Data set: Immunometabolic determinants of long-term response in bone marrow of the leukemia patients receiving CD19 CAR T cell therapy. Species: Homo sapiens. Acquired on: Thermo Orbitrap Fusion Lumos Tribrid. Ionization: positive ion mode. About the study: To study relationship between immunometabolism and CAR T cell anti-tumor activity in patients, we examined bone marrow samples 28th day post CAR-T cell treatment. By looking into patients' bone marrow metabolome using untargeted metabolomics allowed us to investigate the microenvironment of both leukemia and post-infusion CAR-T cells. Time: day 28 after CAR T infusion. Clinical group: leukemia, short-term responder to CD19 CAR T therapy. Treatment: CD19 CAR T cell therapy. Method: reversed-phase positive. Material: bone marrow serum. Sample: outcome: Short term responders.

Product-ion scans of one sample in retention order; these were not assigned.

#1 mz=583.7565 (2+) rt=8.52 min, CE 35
- 253.1332 (3)
- 269.1281 (3)
- 271.1074 (2)
- 279.1124 (2)
- 297.1231 (100)
- 298.1264 (18)
- 299.1385 (8)
- 523.2337 (2)
- 565.2429 (3)
- 585.2595 (3)

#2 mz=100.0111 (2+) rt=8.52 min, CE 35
- 40.8357 (12)
- 41.0385 (20)
- 42.0338 (14)
- 43.0178 (100)
- 44.0130 (54)
- 44.0495 (22)
- 45.7231 (12)
- 46.6533 (12)
- 50.7250 (19)
- 55.0178 (34)
- 55.0541 (65)
- 56.0494 (39)
- 58.0287 (46)
- 58.0650 (13)
- 67.3970 (11)
- 72.0443 (27)
- 72.0807 (16)
- 75.2605 (12)
- 81.0696 (14)
- 82.0652 (17)
- 83.0126 (18)
- 83.0856 (14)
- 137.3881 (12)
- 178.2836 (45)
- 178.2937 (38)
- 185.9246 (12)

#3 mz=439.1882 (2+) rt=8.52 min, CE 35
- 123.0413 (2)
- 123.0799 (4)
- 127.0349 (27)
- 175.5838 (6)
- 178.2885 (4)
- 188.5917 (6)
- 193.0831 (2)
- 194.5915 (7)
- 209.0775 (5)
- 235.1296 (2)
- 267.1195 (5)
- 273.6189 (6)
- 274.1194 (2)
- 308.1355 (38)
- 308.6368 (17)
- 314.1345 (2)
- 342.1661 (42)
- 342.6679 (16)
- 351.1716 (100)
- 351.6730 (39)
- 379.2088 (6)
- 381.1884 (3)
- 392.2072 (4)
- 402.1906 (2)
- 406.2228 (2)
- 439.1931 (21)
- 546.2311 (6)
- 614.2941 (3)

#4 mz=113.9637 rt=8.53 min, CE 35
- 40.9871 (8)
- 41.0384 (4)
- 42.0337 (14)
- 43.0177 (4)
- 44.0129 (3)
- 44.0493 (5)
- 58.9976 (6)
- 62.0235 (10)
- 68.0492 (3)
- 71.0288 (100)
- 80.0341 (14)
- 82.0135 (10)
- 100.0240 (4)

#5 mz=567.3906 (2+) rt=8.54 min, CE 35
- 87.0438 (14)
- 87.9750 (4)
- 89.0594 (100)
- 101.0593 (14)
- 103.0751 (17)
- 104.1065 (9)
- 133.0855 (80)
- 143.0271 (5)
- 147.1013 (16)
- 177.1118 (21)
- 178.2823 (34)
- 178.2924 (69)
- 184.0737 (5)
- 191.1272 (14)
- 218.0837 (6)
- 235.1536 (5)
- 295.8352 (4)
- 299.0483 (35)
- 302.4623 (5)
- 367.2322 (6)
- 373.2101 (5)
- 379.0845 (18)
- 441.0678 (17)
- 469.0623 (12)
- 536.7668 (4)
- 549.2787 (5)
- 703.5013 (5)
- 834.4900 (5)

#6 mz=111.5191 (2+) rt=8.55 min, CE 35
- 42.0337 (19)
- 43.0177 (4)
- 58.9324 (3)
- 75.9351 (10)
- 79.4976 (7)
- 88.0040 (4)
- 88.5029 (100)
- 89.0045 (3)
- 93.9456 (3)
- 97.0092 (2)
- 97.5081 (9)
- 100.0108 (20)
- 115.9637 (3)
- 116.9616 (48)
- 134.9720 (6)

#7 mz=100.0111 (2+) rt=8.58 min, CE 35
- 42.0337 (19)
- 43.0177 (100)
- 44.0129 (41)
- 44.0493 (12)
- 46.7202 (11)
- 50.7260 (15)
- 55.0177 (18)
- 55.0540 (63)
- 56.0493 (52)
- 58.0285 (52)
- 58.0650 (19)
- 61.2708 (10)
- 67.4644 (11)
- 69.0333 (11)
- 70.0651 (9)
- 72.0441 (33)
- 72.0804 (26)
- 81.8587 (11)
- 82.0650 (24)
- 83.0124 (16)
- 104.5049 (11)
- 109.9011 (10)
- 110.7622 (9)
- 114.1721 (10)
- 117.9574 (11)
- 143.1339 (11)
- 159.3749 (10)
- 178.2898 (30)

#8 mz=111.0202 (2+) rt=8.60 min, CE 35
- 42.0337 (28)
- 43.0177 (7)
- 55.0540 (3)
- 58.9324 (3)
- 75.9351 (10)
- 79.4975 (2)
- 88.5029 (100)
- 93.9456 (5)
- 97.0092 (7)
- 97.5081 (35)
- 99.5119 (2)
- 100.0108 (56)
- 102.9460 (2)
- 108.5171 (2)
- 115.9637 (5)
- 116.9616 (52)
- 133.9742 (2)
- 134.9721 (22)
- 157.9879 (6)

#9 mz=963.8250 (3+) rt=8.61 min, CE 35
- 120.0805 (67)
- 129.1018 (90)
- 136.0755 (45)
- 138.0545 (51)
- 178.2904 (96)
- 848.8980 (47)
- 878.8331 (46)
- 901.9182 (70)
- 915.6137 (49)
- 923.2109 (58)
- 928.9877 (67)
- 951.7156 (44)
- 952.3878 (62)
- 955.2877 (100)
- 965.3782 (54)
- 973.8817 (50)
- 974.9354 (49)
- 976.1067 (44)
- 986.2202 (88)
- 1000.0649 (60)
- 1005.9354 (51)
- 1006.3011 (46)
- 1010.9700 (66)
- 1011.6865 (48)
- 1068.9376 (45)
- 1069.6526 (44)
- 1113.9425 (44)
- 1117.8190 (43)

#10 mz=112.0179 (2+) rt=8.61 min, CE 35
- 42.0337 (26)
- 58.9324 (4)
- 75.9351 (11)
- 79.4975 (3)
- 88.5029 (100)
- 89.0045 (5)
- 91.0054 (2)
- 93.9456 (4)
- 97.5081 (36)
- 98.0069 (2)
- 100.0108 (62)
- 100.5125 (3)
- 116.9616 (53)
- 134.9721 (25)
- 157.9880 (7)

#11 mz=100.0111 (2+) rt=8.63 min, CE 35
- 41.0385 (15)
- 42.0336 (21)
- 43.0177 (100)
- 44.0130 (57)
- 44.0493 (42)
- 46.7830 (15)
- 50.7255 (25)
- 51.4468 (15)
- 55.0176 (39)
- 55.0540 (85)
- 56.0493 (74)
- 57.0697 (18)
- 58.0285 (76)
- 58.0300 (17)
- 58.0650 (30)
- 69.0331 (24)
- 72.0442 (48)
- 72.0807 (32)
- 77.0415 (18)
- 79.0205 (16)
- 80.8900 (14)
- 82.0650 (32)
- 83.0126 (28)
- 83.0852 (19)
- 102.1762 (14)
- 144.4026 (16)
- 178.2852 (43)
- 186.6962 (15)

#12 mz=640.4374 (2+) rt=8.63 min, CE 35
- 89.0593 (100)
- 101.0594 (15)
- 103.0749 (19)
- 133.0854 (99)
- 147.1011 (29)
- 149.5737 (8)
- 149.5831 (8)
- 149.5914 (14)
- 149.6005 (32)
- 149.6104 (54)
- 149.6208 (45)
- 149.6305 (28)
- 149.6396 (16)
- 149.6489 (9)
- 149.6567 (10)
- 149.6660 (8)
- 177.1116 (29)
- 178.2905 (11)
- 191.1271 (19)
- 205.1426 (8)
- 220.1490 (9)
- 246.4320 (9)
- 250.8179 (9)
- 395.8148 (9)
- 440.4056 (8)
- 477.9788 (8)
- 488.0899 (8)
- 772.1426 (8)

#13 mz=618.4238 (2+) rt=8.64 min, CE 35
- 87.0438 (10)
- 89.0593 (100)
- 101.0593 (11)
- 103.0749 (19)
- 104.1066 (10)
- 131.0699 (5)
- 131.1066 (5)
- 133.0854 (67)
- 145.1219 (18)
- 147.1010 (30)
- 161.1164 (5)
- 177.1115 (24)
- 178.2891 (12)
- 187.5771 (5)
- 189.1480 (6)
- 191.1273 (15)
- 205.1428 (5)
- 235.1537 (9)
- 249.1691 (6)
- 297.1913 (6)
- 532.1317 (5)
- 554.2653 (5)
- 583.8366 (5)
- 601.4117 (8)
- 610.4114 (11)
- 970.6424 (6)
- 1044.2772 (6)
- 1216.1106 (5)

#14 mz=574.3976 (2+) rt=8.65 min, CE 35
- 87.0437 (9)
- 87.0802 (4)
- 89.0594 (100)
- 90.0629 (3)
- 101.0594 (13)
- 101.0957 (5)
- 103.0750 (22)
- 115.0751 (3)
- 117.0907 (4)
- 129.0907 (3)
- 131.0699 (3)
- 131.1063 (5)
- 133.0854 (45)
- 145.1219 (13)
- 147.1012 (25)
- 161.1168 (5)
- 177.1116 (9)
- 178.2835 (6)
- 178.2933 (6)
- 189.1478 (7)
- 191.1273 (11)
- 205.1428 (5)
- 235.1536 (4)
- 242.1610 (3)
- 249.1694 (3)
- 337.2218 (3)
- 557.3882 (10)
- 565.8848 (5)

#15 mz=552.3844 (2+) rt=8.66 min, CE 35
- 87.0438 (16)
- 89.0594 (100)
- 90.0629 (3)
- 97.0644 (3)
- 101.0593 (14)
- 103.0750 (27)
- 104.1066 (6)
- 115.0751 (3)
- 117.0542 (3)
- 117.0907 (3)
- 129.0907 (4)
- 131.0700 (3)
- 133.0855 (52)
- 147.1012 (27)
- 161.1169 (5)
- 177.1119 (11)
- 178.2842 (2)
- 184.0731 (7)
- 191.1274 (13)
- 205.1431 (7)
- 235.1536 (3)
- 242.1620 (2)
- 249.1692 (4)
- 293.1960 (3)
- 358.2813 (3)
- 543.8698 (6)
- 544.3729 (2)
- 780.5293 (3)

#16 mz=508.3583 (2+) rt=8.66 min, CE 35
- 86.0961 (5)
- 87.0437 (16)
- 89.0594 (100)
- 97.0643 (4)
- 101.0593 (27)
- 103.0750 (39)
- 104.1066 (26)
- 117.0907 (5)
- 131.0698 (5)
- 131.1062 (3)
- 133.0855 (51)
- 147.1012 (35)
- 149.0957 (8)
- 161.1169 (5)
- 177.1117 (11)
- 184.0729 (20)
- 191.1274 (20)
- 205.1427 (13)
- 227.1565 (3)
- 235.1536 (6)
- 242.1614 (5)
- 249.1689 (7)
- 271.1823 (3)
- 307.2109 (4)
- 351.2364 (4)
- 490.2418 (6)
- 491.3316 (5)
- 499.8443 (6)

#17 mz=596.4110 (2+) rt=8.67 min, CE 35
- 87.0437 (19)
- 89.0593 (96)
- 101.0593 (17)
- 103.0749 (21)
- 104.1065 (14)
- 129.0904 (6)
- 131.0697 (6)
- 133.0854 (100)
- 147.1010 (33)
- 149.5901 (8)
- 149.5991 (22)
- 149.6093 (37)
- 149.6195 (34)
- 149.6294 (22)
- 149.6383 (9)
- 149.6566 (7)
- 149.6664 (6)
- 161.1167 (7)
- 177.1117 (24)
- 178.2883 (8)
- 191.1272 (22)
- 216.1394 (5)
- 235.1533 (18)
- 262.6911 (6)
- 293.8252 (6)
- 351.2346 (6)
- 591.0005 (5)
- 596.4106 (7)

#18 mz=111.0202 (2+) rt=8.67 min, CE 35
- 42.0337 (28)
- 43.0177 (6)
- 55.0540 (3)
- 58.9324 (3)
- 75.9351 (11)
- 79.4975 (3)
- 88.5028 (100)
- 93.9456 (3)
- 97.0092 (6)
- 97.5081 (37)
- 100.0108 (65)
- 115.9636 (4)
- 116.9615 (54)
- 134.9720 (24)
- 157.9880 (7)

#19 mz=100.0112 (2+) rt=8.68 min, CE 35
- 41.0384 (21)
- 42.0337 (24)
- 42.9217 (16)
- 43.0177 (78)
- 44.0129 (74)
- 44.0493 (24)
- 48.1421 (13)
- 50.7255 (24)
- 55.0176 (47)
- 55.0540 (100)
- 56.0492 (59)
- 57.5062 (15)
- 58.0285 (49)
- 58.0650 (26)
- 59.0308 (16)
- 68.9945 (18)
- 69.0332 (25)
- 72.0442 (48)
- 72.0807 (22)
- 77.0414 (20)
- 82.0651 (22)
- 83.0124 (23)
- 83.0853 (25)
- 104.0634 (16)
- 107.4744 (14)
- 178.2830 (34)
- 178.2926 (35)
- 181.3760 (13)

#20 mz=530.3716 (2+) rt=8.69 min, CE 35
- 83.0852 (4)
- 87.0437 (12)
- 87.0800 (4)
- 89.0593 (100)
- 101.0593 (11)
- 101.0957 (10)
- 103.0749 (20)
- 117.0906 (5)
- 131.0699 (3)
- 131.1063 (7)
- 133.0855 (38)
- 145.1219 (24)
- 147.1012 (19)
- 149.5991 (4)
- 149.6090 (8)
- 149.6194 (7)
- 149.6290 (4)
- 159.1374 (4)
- 161.1170 (4)
- 177.1118 (8)
- 189.1480 (11)
- 191.1274 (11)
- 203.1637 (7)
- 205.1430 (5)
- 235.1535 (4)
- 249.1689 (4)
- 513.3622 (24)
- 521.8572 (4)

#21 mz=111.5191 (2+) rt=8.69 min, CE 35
- 42.0337 (19)
- 43.0177 (3)
- 58.9324 (2)
- 75.9351 (9)
- 79.4975 (4)
- 88.0040 (2)
- 88.5029 (100)
- 89.0046 (3)
- 93.9456 (3)
- 97.0092 (2)
- 97.5082 (13)
- 100.0108 (25)
- 115.9637 (2)
- 116.9616 (50)
- 134.9721 (8)
- 157.9880 (2)

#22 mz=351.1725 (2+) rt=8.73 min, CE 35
- 69.0696 (7)
- 70.0397 (56)
- 119.0726 (3)
- 127.0351 (88)
- 128.0384 (6)
- 141.0143 (6)
- 148.0755 (6)
- 174.0910 (4)
- 175.5839 (16)
- 188.5918 (18)
- 190.1224 (4)
- 194.5917 (12)
- 203.0923 (7)
- 215.0923 (5)
- 273.6189 (10)
- 274.1206 (4)
- 307.6504 (5)
- 308.1355 (66)
- 308.6370 (31)
- 314.1357 (5)
- 338.1607 (7)
- 342.1664 (100)
- 342.6679 (64)
- 344.1449 (5)
- 351.1724 (33)
- 392.2078 (10)
- 402.1920 (4)
- 546.2302 (5)

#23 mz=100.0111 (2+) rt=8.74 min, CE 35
- 41.0385 (23)
- 42.0337 (18)
- 43.0177 (100)
- 44.0129 (45)
- 44.0211 (16)
- 44.0494 (27)
- 44.4693 (11)
- 50.7255 (27)
- 55.0176 (37)
- 55.0540 (84)
- 56.0493 (57)
- 58.0285 (44)
- 58.0651 (18)
- 65.2231 (12)
- 68.9945 (12)
- 69.0333 (15)
- 72.0442 (42)
- 72.0806 (28)
- 82.0647 (24)
- 97.2079 (12)
- 119.9142 (13)
- 122.9810 (12)
- 130.0832 (13)
- 160.7501 (11)
- 178.2844 (50)
- 178.2938 (22)
- 184.1092 (11)

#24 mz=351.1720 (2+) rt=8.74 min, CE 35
- 69.0698 (6)
- 70.0399 (49)
- 127.0353 (76)
- 128.0386 (5)
- 141.0146 (5)
- 148.0757 (5)
- 153.0510 (4)
- 174.0914 (3)
- 175.5842 (15)
- 188.5921 (13)
- 194.5920 (11)
- 203.0927 (6)
- 215.0927 (4)
- 273.6193 (11)
- 307.6507 (3)
- 308.1358 (59)
- 308.6371 (19)
- 309.1386 (5)
- 314.1356 (5)
- 338.1610 (6)
- 342.1667 (100)
- 342.6680 (33)
- 343.1695 (11)
- 344.1453 (5)
- 351.1722 (27)
- 392.2079 (9)
- 406.2231 (3)
- 546.2303 (4)

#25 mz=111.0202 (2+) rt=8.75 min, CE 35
- 42.0337 (29)
- 43.0177 (6)
- 58.9324 (4)
- 75.9351 (11)
- 79.4974 (2)
- 85.9433 (2)
- 88.5029 (100)
- 91.0055 (2)
- 93.9456 (4)
- 97.0093 (6)
- 97.5081 (37)
- 100.0108 (64)
- 108.5172 (2)
- 115.9637 (4)
- 116.9616 (54)
- 133.9743 (2)
- 134.9721 (25)
- 157.9880 (7)

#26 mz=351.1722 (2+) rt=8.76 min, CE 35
- 69.0697 (5)
- 70.0398 (40)
- 127.0351 (56)
- 128.0385 (14)
- 141.0144 (3)
- 148.0755 (4)
- 175.5840 (5)
- 176.0857 (6)
- 188.5919 (5)
- 189.0933 (6)
- 194.5917 (4)
- 195.0933 (6)
- 203.0924 (4)
- 274.1205 (7)
- 308.1356 (9)
- 308.6370 (51)
- 309.1383 (9)
- 314.6369 (6)
- 321.6451 (3)
- 338.1598 (3)
- 339.1636 (3)
- 342.6680 (100)
- 343.1693 (21)
- 343.6710 (5)
- 344.1447 (3)
- 392.2074 (3)
- 393.2108 (5)
- 547.2332 (3)

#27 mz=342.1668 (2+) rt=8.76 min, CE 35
- 69.0696 (7)
- 70.0397 (62)
- 119.0726 (4)
- 127.0350 (100)
- 128.0384 (6)
- 136.0753 (4)
- 141.0143 (6)
- 146.0597 (3)
- 148.0753 (7)
- 153.0506 (4)
- 174.0910 (5)
- 175.5839 (17)
- 188.5917 (14)
- 194.5916 (12)
- 203.0923 (8)
- 215.0923 (4)
- 273.6188 (12)
- 274.1206 (5)
- 307.6503 (5)
- 308.1354 (73)
- 308.6368 (32)
- 314.1352 (7)
- 338.1604 (6)
- 342.1663 (78)
- 344.1452 (6)
- 392.2077 (9)
- 460.2700 (4)
- 546.2300 (4)

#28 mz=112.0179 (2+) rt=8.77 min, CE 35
- 42.0337 (20)
- 58.9324 (3)
- 75.9351 (11)
- 79.4975 (2)
- 85.9433 (2)
- 88.5029 (100)
- 89.0045 (4)
- 93.9456 (3)
- 97.5082 (18)
- 100.0109 (29)
- 116.9616 (54)
- 134.9721 (11)
- 157.9881 (3)
- 178.2854 (3)

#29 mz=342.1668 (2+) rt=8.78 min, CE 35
- 69.0699 (7)
- 70.0399 (61)
- 119.0729 (4)
- 127.0353 (100)
- 128.0386 (7)
- 136.0757 (4)
- 141.0146 (6)
- 148.0757 (6)
- 153.0510 (4)
- 174.0914 (5)
- 175.5843 (17)
- 188.5921 (15)
- 194.5920 (13)
- 203.0927 (8)
- 215.0927 (5)
- 273.6193 (12)
- 274.1208 (4)
- 307.6507 (4)
- 308.1358 (72)
- 308.6372 (24)
- 309.1387 (6)
- 314.1355 (8)
- 338.1608 (7)
- 342.1667 (86)
- 344.1451 (5)
- 392.2079 (10)
- 402.1923 (4)
- 460.2704 (4)

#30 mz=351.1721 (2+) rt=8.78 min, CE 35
- 69.0696 (4)
- 70.0397 (36)
- 71.0429 (4)
- 127.0350 (49)
- 128.0383 (19)
- 149.0787 (3)
- 175.5837 (4)
- 176.0855 (5)
- 178.2878 (9)
- 189.0932 (5)
- 189.5950 (4)
- 195.0927 (4)
- 195.5942 (4)
- 203.0923 (4)
- 274.6216 (6)
- 308.1347 (3)
- 308.6371 (14)
- 309.1386 (49)
- 309.6396 (5)
- 338.1586 (4)
- 339.1644 (3)
- 343.1694 (100)
- 343.6709 (14)
- 344.1731 (3)
- 345.1494 (4)
- 352.6766 (5)
- 393.2102 (5)
- 394.2146 (3)

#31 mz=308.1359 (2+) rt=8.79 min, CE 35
- 70.0397 (55)
- 119.0726 (4)
- 127.0350 (100)
- 128.0384 (6)
- 141.0142 (5)
- 148.0751 (6)
- 153.0506 (4)
- 157.5370 (5)
- 174.0910 (4)
- 175.5838 (15)
- 188.5916 (16)
- 194.5915 (13)
- 202.8951 (6)
- 203.0923 (10)
- 205.1079 (4)
- 215.0922 (6)
- 220.9055 (5)
- 267.6466 (5)
- 273.6186 (19)
- 274.1208 (5)
- 276.6515 (4)
- 308.1354 (91)
- 337.1529 (5)
- 338.1603 (10)
- 344.1448 (5)
- 392.2077 (11)
- 402.1916 (4)
- 546.2309 (3)

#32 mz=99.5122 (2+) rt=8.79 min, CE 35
- 42.0337 (12)
- 43.0177 (100)
- 44.0129 (37)
- 44.0494 (19)
- 48.2230 (8)
- 55.0176 (25)
- 55.0540 (59)
- 56.0492 (32)
- 57.0334 (9)
- 58.0285 (39)
- 58.0650 (21)
- 58.5950 (8)
- 60.7469 (9)
- 68.3561 (8)
- 68.9944 (9)
- 69.0333 (17)
- 72.0440 (26)
- 72.0462 (10)
- 72.0807 (21)
- 75.5447 (8)
- 77.0414 (12)
- 82.0647 (17)
- 83.0125 (12)
- 83.0853 (9)
- 85.8288 (10)
- 134.7625 (11)
- 178.2846 (60)
- 178.2941 (17)

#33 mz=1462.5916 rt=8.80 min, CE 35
- 96.0440 (39)
- 100.8802 (37)
- 104.1068 (95)
- 120.0809 (50)
- 126.0551 (46)
- 129.1021 (100)
- 136.0754 (58)
- 138.0544 (90)
- 183.9029 (48)
- 184.0722 (69)
- 233.0379 (57)
- 393.9534 (63)
- 440.9121 (61)
- 518.1024 (60)
- 749.1819 (62)

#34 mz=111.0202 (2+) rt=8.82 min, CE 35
- 42.0337 (30)
- 43.0177 (7)
- 55.0540 (2)
- 58.9324 (3)
- 75.9351 (12)
- 79.4975 (4)
- 88.5029 (100)
- 91.0054 (2)
- 93.9457 (4)
- 97.0093 (5)
- 97.5082 (41)
- 100.0109 (67)
- 108.5173 (2)
- 115.9637 (4)
- 116.9616 (58)
- 133.9743 (2)
- 134.9721 (30)
- 157.9881 (10)
- 178.2900 (4)

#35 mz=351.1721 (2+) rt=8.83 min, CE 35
- 69.0696 (5)
- 70.0397 (52)
- 119.0726 (4)
- 127.0351 (84)
- 128.0384 (6)
- 141.0143 (5)
- 148.0754 (6)
- 153.0508 (3)
- 174.0910 (3)
- 175.5840 (13)
- 188.5918 (16)
- 194.5916 (12)
- 203.0923 (6)
- 273.6190 (10)
- 274.1202 (4)
- 307.6509 (4)
- 308.1357 (67)
- 308.6372 (30)
- 314.1354 (5)
- 338.1609 (7)
- 342.1666 (100)
- 342.6682 (58)
- 344.1457 (5)
- 351.1729 (29)
- 370.1613 (4)
- 392.2079 (11)
- 460.2711 (4)
- 546.2314 (4)

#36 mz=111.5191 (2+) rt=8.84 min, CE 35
- 42.0337 (20)
- 43.0177 (3)
- 58.9324 (2)
- 75.9351 (10)
- 79.4975 (3)
- 88.5029 (100)
- 89.0046 (4)
- 93.9457 (3)
- 97.0093 (2)
- 97.5082 (16)
- 100.0109 (29)
- 111.5189 (3)
- 115.9638 (2)
- 116.9616 (50)
- 134.9722 (10)
- 157.9882 (2)

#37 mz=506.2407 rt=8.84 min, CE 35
- 59.0490 (97)
- 86.0964 (13)
- 87.0438 (29)
- 89.0595 (100)
- 97.0645 (32)
- 99.0438 (24)
- 101.0594 (36)
- 103.0750 (34)
- 104.1068 (26)
- 111.0801 (15)
- 113.0595 (17)
- 123.0804 (19)
- 131.0699 (11)
- 133.0856 (36)
- 147.1012 (33)
- 149.0961 (30)
- 169.0853 (19)
- 184.0730 (32)
- 191.1281 (13)
- 242.0316 (32)
- 283.0986 (49)
- 301.1100 (26)
- 347.3688 (12)
- 395.1859 (11)
- 424.2144 (18)
- 470.2174 (17)
- 488.2296 (29)
- 506.2397 (60)

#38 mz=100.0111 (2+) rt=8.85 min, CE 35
- 43.0176 (100)
- 44.0129 (49)
- 44.0493 (21)
- 55.0176 (38)
- 55.0540 (65)
- 56.0492 (30)
- 57.0696 (12)
- 58.0285 (59)
- 58.0649 (20)
- 59.0310 (12)
- 68.9945 (14)
- 72.0441 (36)
- 72.0804 (34)
- 77.0414 (17)
- 82.0648 (14)
- 83.0125 (20)
- 83.0853 (19)
- 149.5591 (14)
- 149.5767 (16)
- 149.5850 (14)
- 149.5942 (28)
- 149.6038 (58)
- 149.6142 (81)
- 149.6243 (53)
- 149.6339 (29)
- 149.6425 (17)
- 149.6520 (15)
- 178.2924 (21)

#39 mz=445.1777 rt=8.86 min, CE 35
- 83.0853 (3)
- 201.0461 (17)
- 219.0567 (100)
- 245.0723 (66)
- 273.0670 (7)
- 291.0779 (11)
- 445.1765 (14)

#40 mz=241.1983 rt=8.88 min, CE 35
- 43.0177 (3)
- 55.0540 (2)
- 59.0309 (3)
- 62.9894 (2)
- 67.0539 (2)
- 69.0695 (2)
- 75.0258 (100)
- 77.0414 (2)
- 81.0697 (2)
- 93.0363 (74)
- 95.0853 (3)
- 115.0571 (3)
- 116.0523 (8)
- 241.1978 (4)

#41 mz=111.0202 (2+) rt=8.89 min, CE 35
- 42.0337 (30)
- 43.0177 (5)
- 58.9324 (3)
- 75.9351 (12)
- 79.4975 (3)
- 88.5029 (100)
- 91.0055 (3)
- 93.9456 (3)
- 97.0092 (6)
- 97.5082 (39)
- 100.0109 (67)
- 102.9460 (3)
- 106.0145 (2)
- 108.5172 (3)
- 115.9638 (4)
- 116.9616 (60)
- 133.9742 (3)
- 134.9721 (30)
- 157.9880 (10)

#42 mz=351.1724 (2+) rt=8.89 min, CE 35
- 69.0698 (6)
- 70.0399 (50)
- 123.0803 (6)
- 127.0353 (78)
- 128.0387 (5)
- 141.0146 (5)
- 148.0755 (5)
- 175.5842 (14)
- 176.0856 (4)
- 178.2872 (16)
- 188.5920 (15)
- 194.5919 (10)
- 195.0932 (4)
- 203.0921 (4)
- 215.0925 (4)
- 273.6188 (12)
- 307.6506 (4)
- 308.1355 (55)
- 308.6371 (25)
- 314.1356 (4)
- 338.1597 (5)
- 342.1665 (100)
- 342.6680 (53)
- 344.1448 (6)
- 351.1748 (46)
- 392.2079 (9)
- 393.2108 (4)
- 546.2307 (4)

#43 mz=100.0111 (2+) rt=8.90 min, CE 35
- 41.0384 (15)
- 41.2250 (16)
- 42.0337 (23)
- 43.0177 (92)
- 44.0129 (58)
- 44.0211 (20)
- 44.0494 (28)
- 55.0176 (42)
- 55.0540 (100)
- 55.9598 (14)
- 56.0492 (49)
- 58.0285 (65)
- 58.0650 (19)
- 59.0310 (14)
- 65.8334 (14)
- 69.0333 (21)
- 72.0441 (47)
- 72.0806 (33)
- 77.0415 (19)
- 78.6826 (15)
- 81.0699 (18)
- 82.0648 (24)
- 83.0125 (19)
- 92.4030 (17)
- 112.0595 (14)
- 146.8164 (15)
- 178.2854 (18)
- 178.2936 (15)

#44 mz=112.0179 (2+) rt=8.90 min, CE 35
- 42.0337 (21)
- 58.9324 (3)
- 75.9351 (12)
- 79.4975 (3)
- 85.9432 (2)
- 88.5029 (100)
- 89.0046 (4)
- 93.9456 (3)
- 97.5082 (18)
- 100.0109 (32)
- 102.9460 (2)
- 116.9616 (56)
- 134.9721 (13)
- 157.9881 (3)
- 178.2867 (3)

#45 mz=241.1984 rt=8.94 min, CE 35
- 43.0177 (3)
- 59.0309 (3)
- 67.0540 (2)
- 75.0258 (100)
- 81.0696 (3)
- 93.0363 (73)
- 95.0852 (3)
- 115.0569 (4)
- 116.0523 (7)
- 241.1977 (3)

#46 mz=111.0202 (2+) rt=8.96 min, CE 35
- 42.0337 (22)
- 43.0177 (3)
- 58.9324 (2)
- 75.9351 (9)
- 79.4975 (3)
- 85.9432 (2)
- 88.0040 (2)
- 88.5029 (100)
- 93.9456 (3)
- 97.0092 (3)
- 97.5081 (18)
- 100.0108 (31)
- 115.9637 (3)
- 116.9616 (52)
- 134.9721 (10)
- 157.9880 (3)

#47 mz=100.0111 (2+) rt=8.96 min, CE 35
- 41.0385 (16)
- 42.0338 (19)
- 43.0177 (93)
- 44.0130 (55)
- 44.0210 (22)
- 44.0493 (31)
- 50.7248 (13)
- 50.7260 (22)
- 50.9872 (12)
- 55.0177 (30)
- 55.0540 (100)
- 56.0492 (58)
- 57.0445 (13)
- 58.0285 (56)
- 58.0650 (15)
- 59.0310 (13)
- 69.0332 (16)
- 70.0648 (15)
- 72.0441 (40)
- 72.0806 (27)
- 77.0415 (19)
- 82.0649 (15)
- 83.0124 (32)
- 83.0852 (21)
- 85.8984 (13)
- 146.0030 (15)
- 178.2837 (47)
- 178.2934 (33)

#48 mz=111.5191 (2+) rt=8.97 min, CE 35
- 42.0337 (21)
- 58.9324 (3)
- 75.9351 (10)
- 79.4976 (3)
- 88.5029 (100)
- 89.0046 (3)
- 93.9457 (3)
- 97.5082 (15)
- 100.0109 (30)
- 111.5188 (3)
- 116.9616 (51)
- 134.9721 (11)
- 157.9881 (3)

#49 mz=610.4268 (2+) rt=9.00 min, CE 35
- 87.0439 (17)
- 89.0594 (100)
- 101.0594 (23)
- 103.0749 (43)
- 104.1067 (9)
- 117.0543 (12)
- 133.0855 (99)
- 147.1011 (43)
- 149.5817 (13)
- 149.5910 (15)
- 149.5998 (32)
- 149.6098 (57)
- 149.6201 (47)
- 149.6297 (28)
- 149.6387 (15)
- 149.6480 (9)
- 177.1116 (17)
- 178.2883 (16)
- 191.1275 (34)
- 205.1430 (22)
- 220.1481 (10)
- 249.1692 (11)
- 355.0693 (14)
- 409.2797 (10)
- 601.9122 (16)
- 649.3757 (9)
- 721.2413 (10)
- 1096.9913 (9)

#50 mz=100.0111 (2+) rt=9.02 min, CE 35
- 43.0177 (100)
- 44.0129 (51)
- 44.0494 (21)
- 50.7254 (15)
- 53.8722 (11)
- 54.9140 (12)
- 55.0176 (39)
- 55.0540 (68)
- 56.0493 (48)
- 57.0446 (19)
- 57.0697 (12)
- 58.0285 (53)
- 58.0649 (18)
- 59.0310 (18)
- 62.7977 (11)
- 63.5852 (12)
- 72.0441 (36)
- 72.0805 (37)
- 77.0415 (17)
- 82.0284 (13)
- 82.0649 (16)
- 83.0125 (16)
- 83.0854 (15)
- 95.3692 (12)
- 117.0879 (12)
- 123.6981 (12)
- 162.0679 (12)
- 178.2883 (44)

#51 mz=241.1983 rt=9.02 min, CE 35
- 43.0177 (3)
- 55.0540 (2)
- 59.0310 (3)
- 75.0258 (100)
- 77.0414 (3)
- 93.0363 (81)
- 115.0571 (4)
- 116.0523 (9)
- 241.1980 (4)
